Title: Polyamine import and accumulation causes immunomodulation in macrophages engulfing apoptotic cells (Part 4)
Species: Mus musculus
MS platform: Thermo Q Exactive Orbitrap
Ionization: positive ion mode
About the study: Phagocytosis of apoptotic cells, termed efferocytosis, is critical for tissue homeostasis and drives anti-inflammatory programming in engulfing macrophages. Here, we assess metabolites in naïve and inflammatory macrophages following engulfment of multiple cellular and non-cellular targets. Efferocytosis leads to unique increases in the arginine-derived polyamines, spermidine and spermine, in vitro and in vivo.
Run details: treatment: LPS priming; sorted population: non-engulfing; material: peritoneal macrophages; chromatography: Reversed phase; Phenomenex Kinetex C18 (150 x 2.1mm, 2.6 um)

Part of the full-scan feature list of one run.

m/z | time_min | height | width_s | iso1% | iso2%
267.158 | 1.89 | 7.8e4 | 5 | - | -
378.040 | 1.89 | 7.4e4 | 6 | - | -
193.122 | 1.89 | 7.4e4 | 6 | - | -
153.127 | 1.89 | 7.4e4 | 2 | - | -
246.086 | 1.89 | 7.2e4 | 2 | - | -
132.987 | 1.89 | 6.1e4 | 2 | - | -
155.047 | 1.89 | 4.7e5 | 3 | - | -
117.066 | 1.89 | 3.9e5 | 17 | - | -
228.135 | 1.89 | 2.6e5 | 2 | - | -
480.343 | 1.89 | 1.2e5 | 6 | - | -
143.070 | 1.89 | 5.3e4 | 5 | - | -
216.195 | 1.90 | 1.3e6 | 2 | 16 | -
81.045 | 1.90 | 4.2e5 | 13 | - | -
109.023 | 1.90 | 3.5e5 | 9 | - | -
186.221 | 1.90 | 3.4e5 | 2 | - | -
129.127 | 1.90 | 3.1e5 | 2 | - | -
127.112 | 1.90 | 2.5e5 | 8 | - | -
162.091 | 1.90 | 2.5e5 | 4 | - | -
464.312 | 1.90 | 1.8e5 | 5 | - | -
127.016 | 1.90 | 1.7e5 | 2 | - | -
341.195 | 1.90 | 1.3e5 | 2 | - | -
85.061 | 1.90 | 1.1e5 | 10 | - | -
199.169 | 1.90 | 8.4e4 | 6 | - | -
261.253 | 1.90 | 6.5e4 | 3 | - | -
364.268 | 1.90 | 6.5e4 | 7 | - | -
295.151 | 1.90 | 6.4e4 | 2 | - | -
115.050 | 1.90 | 6.0e4 | 2 | - | -
136.112 | 1.90 | 6.0e4 | 2 | - | -
495.326 | 1.90 | 5.9e4 | 3 | - | -
223.169 | 1.90 | 5.7e4 | 7 | - | -
306.190 | 1.90 | 5.5e4 | 3 | - | -
524.370 | 1.90 | 1.4e6 | 7 | 28 | 5
200.164 | 1.90 | 8.8e5 | 3 | 13 | -
95.050 | 1.90 | 5.0e5 | 3 | - | -
110.522 | 1.90 | 3.4e5 | 2 | - | -
245.222 | 1.90 | 2.0e5 | 3 | - | -
167.154 | 1.90 | 1.9e5 | 11 | - | -
282.278 | 1.90 | 1.6e5 | 7 | - | -
258.206 | 1.90 | 1.6e5 | 4 | - | -
222.146 | 1.90 | 1.3e5 | 2 | - | -
130.533 | 1.90 | 1.3e5 | 8 | - | -
213.982 | 1.90 | 1.1e5 | 11 | - | -
253.142 | 1.90 | 1.1e5 | 10 | - | -
502.291 | 1.90 | 9.6e4 | 8 | - | -
152.016 | 1.90 | 9.0e4 | 3 | - | -
219.056 | 1.90 | 8.8e4 | 4 | - | -
400.763 | 1.90 | 7.8e4 | 3 | - | -
335.105 | 1.90 | 7.4e4 | 2 | - | -
195.160 | 1.90 | 6.4e4 | 2 | - | -
376.232 | 1.90 | 6.1e4 | 5 | - | -
253.179 | 1.90 | 5.7e4 | 5 | - | -
466.315 | 1.91 | 5.0e5 | 2 | 32 | -
266.172 | 1.91 | 3.8e5 | 2 | - | -
300.289 | 1.91 | 3.0e5 | 3 | 21 | -
198.185 | 1.91 | 1.6e5 | 3 | - | -
483.342 | 1.91 | 1.4e5 | 2 | - | -
450.268 | 1.91 | 8.7e4 | 2 | - | -
207.124 | 1.91 | 8.0e4 | 3 | - | -
110.519 | 1.91 | 7.7e4 | 4 | - | -
90.977 | 1.91 | 6.7e4 | 4 | - | -
129.091 | 1.91 | 5.7e4 | 3 | - | -
180.174 | 1.91 | 5.4e4 | 1 | - | -
111.117 | 1.91 | 4.9e4 | 2 | - | -
378.248 | 1.91 | 4.1e4 | 2 | - | -
179.063 | 1.91 | 1.0e5 | 11 | - | -
384.294 | 1.91 | 7.6e4 | 3 | - | -
181.158 | 1.91 | 5.2e4 | 2 | - | -
243.158 | 1.91 | 4.7e4 | 4 | - | -
289.248 | 1.92 | 7.9e5 | 3 | 13 | -
186.131 | 1.92 | 2.7e5 | 9 | - | -
387.273 | 1.92 | 2.0e5 | 2 | - | -
427.266 | 1.92 | 1.2e5 | 5 | - | -
390.248 | 1.92 | 6.1e4 | 3 | - | -
420.258 | 1.92 | 5.9e4 | 3 | - | -
241.179 | 1.92 | 5.2e4 | 6 | - | -
344.242 | 1.92 | 4.9e4 | 5 | - | -
144.982 | 1.92 | 5.1e5 | 13 | - | -
450.341 | 1.92 | 3.0e5 | 2 | - | -
405.284 | 1.92 | 2.8e5 | 2 | - | -
146.980 | 1.92 | 2.3e5 | 12 | - | -
422.310 | 1.92 | 1.9e5 | 3 | - | -
144.138 | 1.92 | 1.8e5 | 5 | - | -
192.102 | 1.92 | 1.1e5 | 2 | - | -
237.148 | 1.92 | 1.0e5 | 12 | - | -
811.666 | 1.92 | 7.7e4 | 8 | - | -
334.222 | 1.92 | 7.7e4 | 4 | - | -
346.258 | 1.92 | 7.0e4 | 7 | - | -
404.263 | 1.92 | 5.6e4 | 4 | - | -
542.352 | 1.92 | 5.3e4 | 1 | - | -
355.258 | 1.92 | 4.9e4 | 1 | - | -
246.242 | 1.93 | 9.0e5 | 2 | 14 | -
95.061 | 1.93 | 1.7e5 | 12 | - | -
300.216 | 1.93 | 9.4e4 | 4 | - | -
327.180 | 1.93 | 8.7e4 | 6 | - | -
732.552 | 1.93 | 8.5e4 | 9 | 62 | -
392.299 | 1.93 | 7.9e4 | 5 | - | -
316.247 | 1.93 | 7.6e4 | 2 | - | -
233.201 | 1.93 | 6.9e4 | 2 | - | -
292.211 | 1.93 | 6.0e4 | 2 | - | -
268.175 | 1.93 | 5.5e4 | 1 | - | -
448.289 | 1.93 | 4.9e4 | 3 | - | -
193.122 | 1.93 | 4.2e4 | 3 | - | -
281.247 | 1.93 | 3.6e4 | 5 | - | -
232.190 | 1.93 | 3.1e5 | 2 | - | -
570.354 | 1.93 | 1.6e5 | 4 | 46 | -
376.201 | 1.93 | 1.6e5 | 2 | - | -
255.158 | 1.93 | 1.3e5 | 5 | - | -
761.586 | 1.93 | 1.2e5 | 8 | - | -
302.232 | 1.93 | 9.1e4 | 4 | - | -
542.320 | 1.93 | 8.9e4 | 3 | - | -
759.571 | 1.93 | 7.5e4 | 5 | - | -
701.557 | 1.93 | 7.5e4 | 7 | - | -
288.632 | 1.93 | 7.3e4 | 1 | - | -
138.066 | 1.93 | 5.7e4 | 4 | - | -
785.650 | 1.93 | 5.4e4 | 4 | - | -
137.107 | 1.93 | 4.7e4 | 2 | - | -
314.232 | 1.93 | 4.3e4 | 5 | - | -
466.329 | 1.93 | 3.8e4 | 4 | - | -
705.581 | 1.94 | 1.5e5 | 7 | - | -
482.323 | 1.94 | 1.4e5 | 4 | - | -
211.180 | 1.94 | 1.1e5 | 2 | - | -
339.344 | 1.94 | 1.0e5 | 6 | - | -
239.163 | 1.94 | 1.0e5 | 4 | - | -
256.238 | 1.94 | 7.2e4 | 1 | - | -
219.138 | 1.94 | 6.4e4 | 3 | - | -
141.127 | 1.94 | 6.1e4 | 5 | - | -
790.558 | 1.94 | 5.7e4 | 4 | - | -
311.221 | 1.94 | 5.5e4 | 6 | - | -
288.216 | 1.94 | 5.2e4 | 3 | - | -
406.278 | 1.94 | 4.9e4 | 3 | - | -
358.258 | 1.94 | 4.8e4 | 5 | - | -
362.216 | 1.94 | 4.3e4 | 4 | - | -
430.279 | 1.94 | 4.2e4 | 3 | - | -
344.206 | 1.94 | 3.5e4 | 3 | - | -
782.568 | 1.95 | 2.2e5 | 9 | - | -
762.598 | 1.95 | 1.0e5 | 8 | 51 | -
243.206 | 1.95 | 8.6e4 | 3 | - | -
286.200 | 1.95 | 7.3e4 | 6 | - | -
191.128 | 1.95 | 4.7e4 | 3 | - | -
251.163 | 1.95 | 3.5e4 | 3 | - | -
259.237 | 1.95 | 6.4e5 | 2 | 14 | -
510.354 | 1.95 | 1.4e5 | 8 | 30 | -
758.567 | 1.95 | 1.2e5 | 9 | - | -
197.153 | 1.95 | 1.2e5 | 9 | - | -
215.164 | 1.95 | 9.9e4 | 3 | - | -
546.352 | 1.95 | 7.9e4 | 9 | - | -
179.143 | 1.95 | 6.2e4 | 3 | - | -
794.603 | 1.95 | 5.7e4 | 6 | - | -
177.148 | 1.95 | 5.0e4 | 3 | - | -
153.127 | 1.95 | 4.1e4 | 3 | - | -
356.278 | 1.95 | 3.6e4 | 2 | - | -
227.164 | 1.96 | 5.5e5 | 2 | 17 | -
209.153 | 1.96 | 2.5e5 | 2 | - | -
236.161 | 1.96 | 1.1e5 | 2 | - | -
204.138 | 1.96 | 7.9e4 | 1 | - | -
133.101 | 1.96 | 5.8e4 | 3 | - | -
442.336 | 1.96 | 5.6e4 | 2 | - | -
362.253 | 1.96 | 5.3e4 | 2 | - | -
242.283 | 1.96 | 4.6e4 | 3 | - | -
812.669 | 1.96 | 4.0e4 | 4 | - | -
725.555 | 1.96 | 3.0e4 | 4 | - | -
703.573 | 1.96 | 1.1e6 | 8 | 44 | -
338.341 | 1.96 | 3.4e5 | 9 | - | -
125.096 | 1.96 | 2.8e5 | 3 | - | -
352.290 | 1.96 | 1.4e5 | 7 | 47 | -
746.603 | 1.96 | 9.1e4 | 7 | 38 | -
786.598 | 1.96 | 9.1e4 | 7 | 44 | -
374.289 | 1.96 | 8.9e4 | 6 | - | -
129.070 | 1.96 | 5.0e4 | 2 | - | -
317.195 | 1.96 | 4.9e4 | 2 | - | -
401.340 | 1.96 | 4.9e4 | 3 | - | -
271.237 | 1.96 | 4.8e4 | 2 | - | -
768.551 | 1.96 | 4.5e4 | 3 | - | -
78.174 | 1.96 | 4.4e4 | 3 | - | -
702.560 | 1.96 | 3.9e4 | 4 | - | -
706.587 | 1.96 | 3.7e4 | 5 | - | -
284.294 | 1.96 | 3.2e4 | 3 | - | -
331.247 | 1.97 | 1.3e6 | 2 | 22 | -
788.615 | 1.97 | 5.7e5 | 7 | 53 | 15
295.226 | 1.97 | 4.0e5 | 2 | 19 | -
313.236 | 1.97 | 2.3e5 | 2 | 18 | -
353.229 | 1.97 | 2.3e5 | 2 | - | -
810.598 | 1.97 | 2.0e5 | 7 | 42 | 19
813.682 | 1.97 | 1.8e5 | 7 | 46 | 18
343.285 | 1.97 | 1.8e5 | 8 | 56 | -
348.274 | 1.97 | 1.7e5 | 2 | - | -
784.582 | 1.97 | 1.4e5 | 9 | 49 | -
783.571 | 1.97 | 1.2e5 | 8 | - | -
322.185 | 1.97 | 1.0e5 | 2 | - | -
350.216 | 1.97 | 8.0e4 | 2 | - | -
119.086 | 1.97 | 7.0e4 | 8 | - | -
225.184 | 1.97 | 6.4e4 | 4 | - | -
834.599 | 1.97 | 5.4e4 | 5 | - | -
706.536 | 1.97 | 5.2e4 | 4 | - | -
183.988 | 1.97 | 5.1e4 | 3 | - | -
787.666 | 1.97 | 5.1e4 | 3 | - | -
167.994 | 1.97 | 5.0e4 | 2 | - | -
326.377 | 1.97 | 4.7e4 | 4 | - | -
310.310 | 1.97 | 4.4e4 | 3 | - | -
836.613 | 1.97 | 4.3e4 | 5 | - | -
814.629 | 1.97 | 4.1e4 | 4 | - | -
720.552 | 1.97 | 3.5e4 | 3 | - | -
221.153 | 1.97 | 3.1e4 | 2 | - | -
799.666 | 1.97 | 2.8e4 | 3 | - | -
376.305 | 1.97 | 3.0e5 | 2 | 21 | -
760.583 | 1.97 | 2.8e5 | 7 | - | -
808.583 | 1.97 | 1.6e5 | 7 | 46 | -
768.587 | 1.97 | 8.8e4 | 8 | 49 | -
734.567 | 1.97 | 7.8e4 | 8 | 63 | -
724.525 | 1.97 | 6.5e4 | 7 | 66 | -
277.128 | 1.97 | 4.8e4 | 2 | - | -
288.252 | 1.97 | 4.5e4 | 3 | - | -
343.266 | 1.97 | 3.5e4 | 3 | - | -
185.117 | 1.97 | 3.4e4 | 2 | - | -
215.978 | 1.97 | 3.2e4 | 3 | - | -
244.227 | 1.97 | 2.7e4 | 3 | - | -
163.039 | 1.98 | 6.0e5 | 1 | 9 | -
225.196 | 1.98 | 2.8e5 | 2 | - | -
304.299 | 1.98 | 2.3e5 | 4 | 29 | -
270.253 | 1.98 | 1.3e5 | 1 | - | -
195.065 | 1.98 | 1.1e5 | 1 | - | -
246.152 | 1.98 | 8.5e4 | 2 | - | -
311.185 | 1.98 | 7.0e4 | 2 | - | -
149.023 | 1.98 | 6.7e4 | 1 | - | -
85.061 | 1.98 | 4.5e4 | 2 | - | -
407.345 | 1.98 | 4.4e4 | 3 | - | -
203.052 | 1.98 | 4.2e4 | 2 | - | -
795.607 | 1.98 | 3.8e4 | 2 | - | -
151.148 | 1.98 | 3.4e4 | 3 | - | -
786.653 | 1.98 | 3.1e4 | 2 | - | -
832.581 | 1.98 | 2.5e4 | 4 | - | -
95.086 | 1.98 | 2.2e4 | 3 | - | -
223.096 | 1.99 | 4.7e4 | 1 | - | -
284.185 | 1.99 | 4.0e4 | 2 | - | -
772.583 | 1.99 | 2.6e4 | 2 | - | -
163.075 | 1.99 | 9.5e4 | 2 | - | -
239.127 | 1.99 | 9.1e4 | 2 | - | -
261.109 | 1.99 | 6.2e4 | 2 | - | -
272.221 | 1.99 | 4.6e4 | 5 | - | -
84.061 | 1.99 | 3.2e4 | 2 | - | -
273.253 | 2.00 | 1.0e6 | 2 | 16 | -
250.177 | 2.00 | 2.1e5 | 2 | 14 | -
426.320 | 2.00 | 1.9e5 | 2 | 27 | -
373.273 | 2.00 | 1.7e5 | 2 | 31 | -
211.169 | 2.00 | 1.3e5 | 2 | - | -
193.158 | 2.00 | 8.4e4 | 2 | - | -
355.262 | 2.00 | 7.3e4 | 2 | - | -
229.179 | 2.00 | 7.3e4 | 2 | - | -
218.153 | 2.00 | 6.6e4 | 1 | - | -
175.148 | 2.00 | 4.6e4 | 2 | - | -
391.283 | 2.00 | 4.3e4 | 2 | - | -
301.284 | 2.00 | 4.2e4 | 2 | - | -
286.237 | 2.00 | 3.4e4 | 4 | - | -
240.195 | 2.01 | 1.9e5 | 3 | 13 | -
285.253 | 2.01 | 6.1e4 | 2 | - | -
399.357 | 2.01 | 2.9e4 | 3 | - | -
223.063 | 2.01 | 2.1e5 | 2 | - | -
191.164 | 2.01 | 2.9e4 | 2 | - | -
432.237 | 2.02 | 1.7e5 | 2 | 23 | -
404.206 | 2.02 | 5.2e4 | 2 | 22 | -
387.179 | 2.02 | 4.6e4 | 2 | - | -
140.082 | 2.03 | 6.3e5 | 2 | - | -
279.093 | 2.03 | 3.4e5 | 2 | 19 | -
277.179 | 2.03 | 2.8e4 | 2 | - | -
547.357 | 2.03 | 2.7e4 | 3 | - | -
109.065 | 2.03 | 2.4e4 | 2 | - | -
352.181 | 2.03 | 2.2e4 | 2 | - | -
450.320 | 2.03 | 1.1e5 | 3 | 30 | -
192.138 | 2.03 | 3.1e4 | 2 | - | -
100.063 | 2.05 | 6.0e5 | 2 | - | -
513.321 | 2.05 | 2.4e4 | 3 | 68 | -
311.184 | 2.05 | 5.3e4 | 3 | 19 | -
343.295 | 2.05 | 4.8e4 | 3 | 24 | -
85.040 | 2.06 | 4.4e5 | 2 | - | -
158.154 | 2.06 | 1.6e5 | 3 | 8 | -
209.153 | 2.06 | 1.1e5 | 3 | 14 | -
242.211 | 2.06 | 2.7e4 | 3 | - | -
387.192 | 2.07 | 1.6e5 | 3 | 21 | -
432.250 | 2.07 | 9.7e4 | 3 | 24 | -
404.218 | 2.07 | 7.5e4 | 3 | 21 | -
254.211 | 2.07 | 2.3e4 | 3 | - | -
295.189 | 2.08 | 3.2e4 | 3 | - | -
71.061 | 2.08 | 3.5e5 | 3 | - | -
249.205 | 2.08 | 3.1e4 | 3 | - | -
81.045 | 2.10 | 1.2e6 | 2 | - | -
85.040 | 2.10 | 1.0e6 | 2 | - | -
100.040 | 2.10 | 7.3e5 | 4 | - | -
99.056 | 2.10 | 2.8e5 | 4 | - | -
84.064 | 2.11 | 8.4e5 | 2 | - | -
95.061 | 2.11 | 1.6e5 | 3 | - | -
256.226 | 2.11 | 3.5e4 | 3 | - | -
72.069 | 2.12 | 8.8e5 | 2 | - | -
84.064 | 2.12 | 1.3e6 | 2 | - | -
71.061 | 2.12 | 7.6e5 | 3 | - | -
140.076 | 2.12 | 4.8e4 | 4 | - | -
278.247 | 2.14 | 6.2e4 | 3 | 22 | -
337.103 | 2.14 | 4.2e4 | 2 | - | -
332.148 | 2.14 | 3.8e4 | 2 | - | -
360.179 | 2.14 | 3.5e4 | 2 | - | -
149.059 | 2.14 | 5.3e4 | 2 | - | -
315.121 | 2.14 | 2.8e4 | 2 | - | -
227.200 | 2.14 | 2.7e4 | 3 | - | -
101.071 | 2.15 | 1.5e6 | 4 | - | -
100.040 | 2.15 | 1.3e6 | 4 | 3 | -
75.056 | 2.15 | 5.8e5 | 18 | - | -
124.051 | 2.15 | 4.2e5 | 5 | - | -
83.065 | 2.15 | 1.7e5 | 2 | - | -
141.079 | 2.15 | 1.2e5 | 22 | - | -
140.076 | 2.15 | 9.6e4 | 4 | - | -
113.067 | 2.15 | 4.7e4 | 4 | - | -
140.089 | 2.15 | 4.6e4 | 9 | - | -
113.074 | 2.15 | 3.6e4 | 10 | - | -
85.042 | 2.15 | 3.3e4 | 2 | - | -
288.252 | 2.15 | 3.0e4 | 2 | - | -
113.076 | 2.15 | 2.2e4 | 8 | - | -
294.242 | 2.16 | 2.2e4 | 4 | - | -
71.061 | 2.18 | 1.2e6 | 2 | 4 | -
631.892 | 2.18 | 2.7e4 | 2 | - | -
653.403 | 2.18 | 2.3e4 | 2 | - | -
84.058 | 2.19 | 4.1e5 | 5 | 6 | -
118.069 | 2.19 | 5.8e4 | 10 | - | -
113.067 | 2.19 | 4.0e4 | 4 | - | -
565.352 | 2.19 | 3.5e4 | 2 | 84 | -
587.866 | 2.19 | 2.5e4 | 2 | - | -
74.097 | 2.19 | 1.0e6 | 5 | - | -
543.840 | 2.19 | 2.8e4 | 2 | - | -
354.284 | 2.19 | 2.8e4 | 3 | - | -
609.378 | 2.19 | 2.2e4 | 2 | 79 | -
521.325 | 2.20 | 2.3e4 | 2 | - | -
174.112 | 2.20 | 5.6e4 | 10 | - | -
116.082 | 2.20 | 5.5e4 | 17 | - | -
124.082 | 2.20 | 3.6e4 | 3 | - | -
136.076 | 2.20 | 3.0e4 | 12 | - | -
647.442 | 2.20 | 2.4e4 | 1 | - | -
280.262 | 2.21 | 2.5e5 | 3 | 24 | -
238.129 | 2.21 | 1.8e5 | 26 | - | -
113.067 | 2.21 | 4.6e4 | 7 | - | -
603.417 | 2.21 | 4.4e4 | 2 | 64 | -
343.331 | 2.21 | 4.1e4 | 2 | - | -
86.037 | 2.21 | 3.2e4 | 8 | - | -
106.052 | 2.21 | 2.2e4 | 4 | - | -
581.404 | 2.22 | 6.1e4 | 2 | 36 | -
559.391 | 2.22 | 5.4e4 | 2 | 47 | -
85.037 | 2.22 | 3.2e4 | 4 | - | -
74.061 | 2.23 | 5.4e5 | 9 | - | -
537.378 | 2.23 | 6.1e4 | 2 | 67 | -
267.171 | 2.23 | 3.6e4 | 2 | - | -
277.236 | 2.23 | 2.7e4 | 2 | - | -
85.053 | 2.23 | 2.2e4 | 7 | - | -
72.045 | 2.24 | 6.4e5 | 7 | - | -
83.063 | 2.24 | 4.0e5 | 3 | - | -
131.081 | 2.24 | 3.3e5 | 21 | - | -
515.365 | 2.24 | 9.4e4 | 2 | 57 | -
471.339 | 2.24 | 8.6e4 | 3 | 37 | -
493.352 | 2.24 | 8.4e4 | 3 | 80 | -
219.195 | 2.24 | 3.6e4 | 3 | - | -
294.263 | 2.24 | 3.2e4 | 2 | - | -
236.221 | 2.24 | 2.4e4 | 2 | - | -
343.153 | 2.24 | 1.7e5 | 3 | 24 | -
147.066 | 2.24 | 6.2e4 | 3 | - | -
142.086 | 2.24 | 4.8e4 | 18 | - | -
180.100 | 2.24 | 4.1e4 | 9 | - | -
188.092 | 2.24 | 4.1e4 | 2 | - | -
178.108 | 2.24 | 3.9e4 | 4 | - | -
146.071 | 2.24 | 3.7e4 | 6 | - | -
124.051 | 2.25 | 6.4e5 | 7 | - | -
163.075 | 2.25 | 2.1e5 | 2 | 7 | -
360.179 | 2.25 | 1.3e5 | 3 | 24 | -
388.210 | 2.25 | 1.2e5 | 3 | 29 | -
365.135 | 2.25 | 9.3e4 | 3 | - | -
449.326 | 2.25 | 5.8e4 | 2 | 56 | -
200.200 | 2.25 | 4.5e4 | 3 | - | -
118.065 | 2.25 | 3.6e4 | 3 | - | -
163.097 | 2.26 | 1.2e6 | 7 | - | -
296.257 | 2.26 | 9.8e4 | 3 | 23 | -
792.566 | 2.26 | 3.7e4 | 1 | - | -
341.315 | 2.26 | 3.2e4 | 3 | - | -
140.071 | 2.26 | 2.6e4 | 7 | - | -
68.050 | 2.26 | 5.0e5 | 8 | - | -
399.249 | 2.26 | 3.3e5 | 2 | 16 | -
444.307 | 2.26 | 8.9e4 | 2 | 17 | -
748.539 | 2.26 | 4.9e4 | 2 | - | -
472.340 | 2.26 | 2.9e4 | 2 | - | -
114.103 | 2.26 | 2.3e4 | 11 | - | -
620.434 | 2.26 | 2.1e4 | 2 | - | -
101.071 | 2.27 | 1.5e6 | 3 | - | -
74.097 | 2.27 | 1.2e6 | 3 | - | -
704.514 | 2.27 | 4.4e4 | 2 | 46 | -
576.409 | 2.27 | 2.3e4 | 2 | - | -
105.043 | 2.27 | 3.2e5 | 2 | - | -
226.216 | 2.27 | 6.5e4 | 3 | - | -
660.487 | 2.27 | 5.7e4 | 2 | - | -
488.357 | 2.27 | 2.8e4 | 2 | - | -
444.330 | 2.27 | 2.3e4 | 2 | - | -
76.040 | 2.28 | 1.2e6 | 3 | - | -
616.461 | 2.28 | 3.4e4 | 2 | - | -
114.068 | 2.29 | 4.5e4 | 19 | - | -
306.263 | 2.29 | 2.2e4 | 2 | - | -
528.409 | 2.29 | 3.1e4 | 1 | - | -
572.435 | 2.29 | 3.1e4 | 2 | 49 | -
